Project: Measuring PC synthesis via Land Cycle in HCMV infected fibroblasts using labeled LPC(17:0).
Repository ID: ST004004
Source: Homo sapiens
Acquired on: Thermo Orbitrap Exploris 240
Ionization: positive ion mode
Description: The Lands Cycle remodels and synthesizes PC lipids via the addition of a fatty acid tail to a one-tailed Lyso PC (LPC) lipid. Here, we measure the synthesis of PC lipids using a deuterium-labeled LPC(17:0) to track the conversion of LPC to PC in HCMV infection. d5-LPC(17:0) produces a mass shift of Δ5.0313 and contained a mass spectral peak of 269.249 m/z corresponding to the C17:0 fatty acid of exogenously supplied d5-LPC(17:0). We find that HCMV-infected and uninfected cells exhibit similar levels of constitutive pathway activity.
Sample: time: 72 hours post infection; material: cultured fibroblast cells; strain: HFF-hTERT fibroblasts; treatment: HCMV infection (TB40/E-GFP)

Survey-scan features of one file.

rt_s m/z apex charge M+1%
741 689.564 3.2e5 - -
741 950.817 2.6e5 - -
741 949.744 2.2e5 1 80
741 954.775 1.3e5 1 66
741 591.534 1.2e5 - -
742 1324.190 9.3e5 1 111
742 710.681 4.9e5 1 55
742 1537.388 1.6e5 1 82
742 682.649 1.2e5 - -
742 397.383 1.1e5 - -
742 782.759 9.7e4 - -
742 885.777 9.1e4 - -
742 822.782 9.1e4 - -
742 724.697 1.8e5 - -
742 741.577 1.7e5 1 68
742 588.510 1.4e5 1 52
742 651.608 1.0e5 - -
742 420.319 9.2e4 - -
743 843.817 8.8e5 1 49
743 738.712 6.8e5 1 75
743 927.910 4.3e5 1 44
743 1974.788 1.4e5 1 144
743 1404.332 9.9e4 - -
744 1494.343 1.3e5 1 123
744 843.741 8.4e5 1 64
744 884.768 3.0e5 - -
744 690.567 1.4e5 - -
744 859.715 1.4e5 1 41
744 706.649 1.3e5 - -
745 931.772 2.6e5 1 57
745 966.735 1.3e5 - -
745 858.791 1.0e5 - -
745 1735.565 1.0e5 - -
746 926.817 1.2e6 1 76
746 998.911 8.7e5 1 78
746 989.922 7.7e5 1 29
746 392.288 6.6e5 - -
746 1010.911 4.7e5 1 83
746 993.949 4.1e5 - -
746 1003.943 3.4e5 1 57
746 919.773 3.2e5 1 82
746 913.806 2.8e5 - -
746 910.866 2.1e5 - -
746 968.864 1.4e5 1 82
746 712.645 1.3e5 - -
746 454.374 1.2e5 - -
746 1558.374 1.1e5 - -
746 212.201 1.0e5 - -
746 944.864 1.1e6 - -
746 893.873 3.0e5 - -
746 847.794 2.6e5 - -
746 957.868 2.5e5 - -
746 629.555 1.7e5 - -
746 616.541 1.4e5 - -
746 814.734 1.3e5 - -
746 975.760 1.2e5 - -
746 603.534 1.2e5 - -
747 976.763 1.3e5 - -
747 744.666 1.0e5 1 64
747 783.727 1.0e5 - -
747 363.157 9.7e4 - -
747 923.746 3.2e5 1 70
747 994.953 1.4e5 - -
747 680.480 1.0e5 - -
747 850.820 9.3e4 - -
748 911.879 1.0e6 1 57
748 921.867 8.6e5 - -
748 945.867 8.2e5 - -
748 808.775 5.8e5 1 74
748 846.791 5.2e5 - -
748 912.804 4.9e5 - -
748 885.731 4.7e5 1 82
748 892.868 4.0e5 - -
748 952.832 3.5e5 - -
748 937.743 3.3e5 1 64
748 930.883 2.8e5 1 69
748 577.519 2.8e5 1 49
748 1711.570 2.5e5 1 77
748 926.898 2.5e5 - -
748 890.762 2.4e5 1 44
748 983.882 2.4e5 - -
748 813.730 2.2e5 - -
748 1036.926 2.0e5 - -
748 528.410 1.9e5 - -
748 942.775 1.8e5 - -
748 916.867 1.7e5 - -
748 586.452 1.6e5 - -
748 1717.525 1.5e5 1 69
748 1722.560 1.4e5 1 135
748 1751.597 1.4e5 - -
748 954.734 1.4e5 - -
748 288.922 1.4e5 - -
748 582.550 1.3e5 - -
748 1015.943 1.1e5 - -
748 1749.585 1.1e5 - -
748 848.800 9.5e4 - -
748 879.856 9.4e4 - -
749 694.650 7.2e5 1 57
749 517.447 1.0e5 - -
749 516.332 1.0e5 - -
750 1716.522 9.1e4 - -
751 699.605 4.1e5 1 57
751 778.742 2.8e5 1 56
751 1508.357 2.3e5 1 89
751 878.852 1.9e5 - -
751 851.748 1.3e5 1 63
751 1037.931 1.2e5 - -
751 696.656 1.0e5 - -
751 858.791 1.0e5 - -
751 945.788 9.7e4 - -
751 955.737 9.5e4 - -
751 940.832 4.3e5 1 88
751 700.254 1.0e5 - -
752 740.728 7.3e5 1 51
752 656.634 4.8e5 1 46
752 1300.190 1.6e5 1 129
752 726.712 1.3e5 - -
752 1534.373 9.5e4 - -
752 1295.235 1.1e5 1 100
752 916.778 1.0e5 1 50
753 932.864 1.0e6 - -
753 911.747 3.2e5 1 59
753 1024.926 1.8e5 1 89
753 908.808 1.6e5 1 50
753 688.200 1.0e5 - -
753 762.218 9.9e4 - -
753 1052.865 9.3e4 - -
754 963.760 1.4e5 1 88
754 881.872 1.3e5 - -
754 992.901 9.5e4 - -
754 839.746 3.2e5 1 61
756 862.786 3.5e5 1 80
756 796.775 2.5e5 - -
756 834.791 1.2e6 1 70
756 933.866 1.1e6 - -
756 918.884 1.0e6 1 62
756 1012.926 9.6e5 1 72
756 927.910 5.6e5 1 45
756 873.731 3.8e5 1 57
756 565.519 2.7e5 1 31
756 904.869 2.6e5 1 54
756 1017.958 2.5e5 1 49
756 899.880 2.3e5 1 64
756 880.868 2.1e5 - -
756 978.849 1.7e5 - -
756 579.534 1.6e5 - -
756 968.768 1.3e5 - -
756 549.524 1.2e5 - -
756 884.807 1.0e5 - -
756 903.741 9.0e4 - -
757 682.650 8.4e5 1 44
757 687.605 7.7e5 1 45
757 766.744 5.7e5 1 68
757 861.810 4.2e5 - -
757 933.788 2.7e5 1 79
757 925.744 2.4e5 1 60
757 752.728 1.6e5 - -
757 1318.119 1.3e5 - -
757 770.680 1.3e5 - -
757 626.234 1.2e5 - -
759 921.788 5.3e5 - -
759 827.746 4.5e5 - -
759 720.666 3.4e5 1 58
759 805.763 1.9e5 1 33
759 804.759 1.7e5 - -
759 725.621 1.6e5 - -
760 888.803 1.3e6 1 58
760 823.794 6.9e5 1 37
760 1006.961 4.5e5 - -
760 923.795 2.3e5 - -
760 866.765 1.2e5 - -
760 864.838 1.1e5 - -
760 941.732 1.0e5 - -
761 904.778 1.3e5 - -
761 910.823 1.6e5 1 65
761 896.808 9.4e4 - -
762 822.791 1.2e6 - -
762 906.884 1.0e6 1 57
762 953.926 9.6e5 1 69
762 935.883 7.0e5 - -
762 860.806 5.4e5 - -
762 899.747 5.4e5 1 61
762 1005.958 5.1e5 - -
762 925.895 4.7e5 1 66
762 922.792 4.2e5 - -
762 959.882 3.2e5 - -
762 892.869 2.8e5 1 63
762 828.750 2.5e5 1 35
762 982.878 2.5e5 1 76
762 1740.603 2.4e5 - -
762 951.760 2.1e5 1 85
762 992.945 2.0e5 - -
762 591.535 1.7e5 - -
762 1007.964 1.7e5 - -
762 1319.129 1.4e5 - -
762 994.917 1.2e5 - -
762 685.617 1.1e5 - -
762 956.901 1.1e5 - -
762 980.902 9.6e4 1 71
762 865.841 9.5e4 - -
763 944.900 4.8e5 1 71
763 954.848 4.5e5 1 68
763 1038.942 2.2e5 1 95
763 865.763 2.0e5 - -
763 872.806 1.9e5 1 52
763 765.578 1.8e5 - -
763 966.848 1.6e5 1 88
763 957.904 1.2e5 - -
763 662.608 1.2e5 - -
763 1317.116 1.2e5 - -
763 862.815 1.0e5 - -
763 341.269 9.4e4 - -
764 853.762 6.8e5 - -
764 991.938 4.1e5 - -
764 890.853 1.6e5 1 63
765 849.810 1.1e6 1 34
765 993.958 1.0e6 1 66
765 946.878 4.4e5 - -
765 925.762 1.8e5 1 85
765 831.780 9.4e4 - -
766 914.819 3.6e5 1 69
766 855.769 1.3e5 - -
766 675.605 9.4e5 1 58
766 947.882 4.9e5 - -
766 754.743 4.3e5 1 70
767 894.884 3.9e5 1 58
767 670.649 2.7e5 1 46
768 955.942 1.2e6 1 62
768 810.791 5.1e5 1 67
768 854.766 4.1e5 - -
768 934.911 2.7e5 - -
768 941.927 2.5e5 1 49
768 815.747 2.1e5 1 64
768 913.896 1.5e5 - -
768 898.823 1.4e5 1 55
769 887.747 2.8e5 1 67
769 939.760 1.3e5 1 63
769 908.864 7.6e5 - -
769 579.534 1.9e5 1 42
770 369.352 8.8e5 1 29
770 696.665 7.8e5 1 62
770 1016.949 4.4e5 - -
770 886.822 2.0e5 1 77
770 766.743 1.0e5 1 57
770 905.757 1.0e5 - -
770 947.804 9.9e4 1 78
770 891.779 9.6e4 1 67
770 738.712 9.4e4 - -
771 701.621 7.6e5 1 52
771 780.759 6.9e5 1 55
771 942.848 5.3e5 1 78
771 563.540 3.1e5 - -
771 936.807 2.8e5 - -
771 1019.973 2.8e5 1 61
771 1026.942 2.8e5 1 74
771 971.920 1.0e5 - -
771 924.838 1.1e5 1 69
772 819.780 1.6e5 1 54
772 910.824 1.6e5 1 70
773 935.804 3.9e5 - -
773 879.778 1.9e5 1 71
773 937.810 1.1e5 - -
773 857.734 9.5e4 1 58
773 878.854 3.3e5 1 76
773 972.893 2.3e5 - -
773 913.762 1.4e5 1 87
773 915.775 1.2e5 - -
774 897.789 1.2e6 - -
774 898.791 1.2e6 1 39
774 906.885 8.3e5 1 61
774 935.880 8.3e5 - -
774 934.878 7.5e5 - -
774 874.822 6.0e5 1 56
774 257.267 5.5e5 - -
774 958.916 4.6e5 1 75
774 967.942 3.7e5 1 67
774 980.863 2.3e5 1 88
774 970.916 2.1e5 - -
774 994.916 1.7e5 1 73
774 254.284 1.3e5 - -
774 940.914 1.3e5 - -
774 969.867 1.3e5 - -
774 564.543 1.3e5 - -
778 1007.973 6.0e5 1 71
778 904.870 2.5e5 1 49
778 968.863 1.6e5 - -
778 832.812 1.6e5 1 61
778 1345.146 1.2e5 - -
778 727.636 1.2e5 1 70
778 981.278 9.7e4 2 78
778 845.796 9.5e4 - -
778 867.778 8.1e5 1 68
778 923.880 7.8e5 1 72
778 923.804 4.5e5 1 69
778 956.864 4.1e5 1 84
778 1040.958 2.5e5 - -
778 928.835 1.9e5 - -
778 722.681 1.7e5 1 54
778 1042.966 9.1e4 - -
779 908.900 1.2e6 1 55
779 829.762 6.1e5 1 45
779 970.961 2.1e5 - -
779 912.838 2.0e5 1 77
779 895.888 1.9e5 - -
779 551.540 1.8e5 1 45
779 996.932 1.4e5 1 66
779 807.775 9.0e4 - -
780 824.807 1.1e6 1 58
780 885.864 3.5e5 1 61
781 885.788 1.2e6 1 67
781 950.911 9.2e5 1 71
781 922.879 4.3e5 - -
781 969.958 2.6e5 - -
781 901.841 2.3e5 1 18
781 984.932 2.3e5 - -
781 894.885 2.3e5 - -
781 1041.961 1.8e5 - -
781 901.763 1.4e5 1 77
781 961.819 1.0e5 - -
781 866.853 1.0e5 1 73
782 905.793 1.3e5 1 64
783 900.838 3.2e5 - -
783 949.820 1.5e5 1 76
784 944.864 6.3e5 1 84
784 715.636 1.8e5 1 39
784 710.681 1.5e5 1 52
785 794.775 1.8e5 1 60
785 893.794 1.6e5 1 50
785 871.751 1.5e5 - -
785 976.926 6.4e5 1 73
785 911.804 5.7e5 1 72
785 892.869 5.4e5 1 67
785 911.880 4.9e5 1 61
785 1028.958 4.5e5 1 84
785 888.838 4.5e5 1 61
785 972.931 4.2e5 1 71
785 949.896 4.2e5 - -
785 995.973 3.9e5 1 77
785 948.893 3.4e5 - -
785 833.795 3.2e5 1 51
785 982.879 3.0e5 1 69
785 748.697 2.8e5 1 49
785 563.540 2.1e5 - -
785 985.936 2.0e5 - -
785 577.555 1.6e5 1 42
785 1033.989 1.3e5 - -
785 1346.151 1.3e5 1 110
785 916.833 1.2e5 1 74
785 981.958 1.1e5 - -
786 832.790 2.1e5 - -
786 753.652 1.1e5 1 69
786 820.812 1.0e5 - -
789 937.895 2.6e5 1 60
790 960.931 9.6e5 1 70
790 1016.958 7.3e5 1 81
790 937.820 2.7e5 1 77
790 1021.989 1.6e5 1 72
790 918.884 1.2e5 - -
790 974.907 1.1e5 1 97
790 876.838 1.1e6 1 61
790 932.864 1.1e6 1 76
790 881.793 5.4e5 1 59
790 970.879 1.5e5 1 76
791 551.540 2.0e5 1 40
791 899.879 1.4e5 1 54
791 897.773 1.4e5 - -
791 859.752 1.1e5 1 46
791 983.974 1.1e5 1 50
792 843.778 1.2e6 1 57
792 908.900 4.9e5 1 67
792 565.554 2.8e5 1 47
792 880.869 2.1e5 1 81
792 821.795 1.4e5 1 59
793 894.849 6.9e5 1 74
793 978.942 4.8e5 1 79
794 914.853 2.5e5 1 69
794 998.947 2.2e5 1 86
794 919.809 1.1e5 1 67
794 774.713 9.8e4 1 61
795 958.879 5.4e5 1 87
795 1042.973 4.4e5 1 65
795 902.854 2.9e5 - -
795 986.948 2.4e5 1 82
795 963.836 1.1e5 1 88
795 1374.181 9.9e4 - -
795 1009.989 1.2e5 1 62
796 906.885 2.1e5 1 69
796 925.895 1.5e5 1 61
797 869.793 8.5e5 1 64
797 920.865 5.1e5 1 72
797 934.916 4.1e5 1 65
797 1004.958 3.7e5 1 80
797 925.821 1.3e5 1 84
798 808.790 2.6e5 1 63
798 729.652 2.5e5 1 51
798 369.352 2.1e5 1 24
798 847.812 9.6e4 - -
798 724.697 2.4e5 1 55
800 903.857 1.8e5 - -
800 907.809 1.2e5 - -
